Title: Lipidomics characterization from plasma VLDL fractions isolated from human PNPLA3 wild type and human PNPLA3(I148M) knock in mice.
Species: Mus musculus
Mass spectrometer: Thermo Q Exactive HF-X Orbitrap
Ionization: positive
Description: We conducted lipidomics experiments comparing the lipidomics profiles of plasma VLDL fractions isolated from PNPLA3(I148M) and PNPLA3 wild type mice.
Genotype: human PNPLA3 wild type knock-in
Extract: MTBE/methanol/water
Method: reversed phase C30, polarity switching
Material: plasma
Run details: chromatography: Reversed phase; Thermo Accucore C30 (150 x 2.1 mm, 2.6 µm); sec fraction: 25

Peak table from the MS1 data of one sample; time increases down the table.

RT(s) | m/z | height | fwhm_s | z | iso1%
1533 | 314.193 | 2.1e5 | 20 | - | -
1534 | 288.178 | 4.0e5 | 17 | - | -
1534 | 275.161 | 3.8e5 | 24 | - | -
1534 | 341.230 | 2.2e5 | 61 | - | -
1535 | 359.216 | 2.1e5 | 19 | - | -
1535 | 248.162 | 2.0e5 | 13 | - | -
1536 | 335.255 | 7.0e5 | 20 | - | -
1536 | 253.141 | 5.2e5 | 244 | - | -
1536 | 225.158 | 3.9e5 | 12 | - | -
1536 | 294.167 | 3.3e5 | 21 | - | -
1536 | 225.188 | 2.0e5 | 10 | - | -
1536 | 225.233 | 1.8e5 | 13 | - | -
1536 | 259.176 | 1.5e5 | 23 | - | -
1536 | 242.161 | 3.6e5 | 42 | - | -
1536 | 266.242 | 2.0e5 | 15 | - | -
1536 | 333.276 | 1.6e5 | 25 | - | -
1536 | 260.183 | 1.6e5 | 11 | - | -
1537 | 302.193 | 3.0e5 | 18 | - | -
1537 | 285.203 | 2.1e5 | 23 | - | -
1537 | 301.198 | 2.1e5 | 18 | - | -
1537 | 225.196 | 1.6e5 | 8 | - | -
1537 | 383.252 | 1.5e5 | 13 | - | -
1538 | 274.166 | 1.8e5 | 16 | - | -
1538 | 261.167 | 1.6e5 | 12 | - | -
1538 | 225.154 | 1.5e5 | 11 | - | -
1539 | 367.220 | 2.1e5 | 15 | - | -
1541 | 287.182 | 5.3e5 | 24 | - | -
1541 | 248.151 | 3.9e5 | 22 | - | -
1543 | 296.183 | 1.4e5 | 20 | - | -
1544 | 218.071 | 5.4e5 | 20 | - | -
1544 | 212.114 | 1.6e5 | 19 | - | -
1544 | 296.109 | 1.6e5 | 22 | - | -
1544 | 245.054 | 4.6e5 | 34 | - | -
1544 | 248.106 | 4.2e5 | 18 | - | -
1544 | 294.111 | 3.6e5 | 18 | - | -
1544 | 399.244 | 2.6e5 | 15 | - | -
1544 | 220.070 | 2.2e5 | 19 | - | -
1544 | 252.226 | 1.6e5 | 22 | - | -
1544 | 239.161 | 1.5e5 | 38 | - | -
1545 | 296.971 | 2.3e5 | 26 | - | -
1545 | 351.128 | 2.3e5 | 28 | - | -
1545 | 250.104 | 2.0e5 | 16 | - | -
1545 | 247.050 | 1.8e5 | 33 | - | -
1547 | 227.090 | 4.3e5 | 22 | - | -
1547 | 316.002 | 2.2e5 | 22 | - | -
1547 | 323.931 | 1.9e5 | 30 | - | -
1559 | 223.070 | 5.0e5 | 46 | - | -
1567 | 225.065 | 1.8e5 | 47 | - | -
1575 | 417.175 | 2.2e5 | 43 | 1 | 21
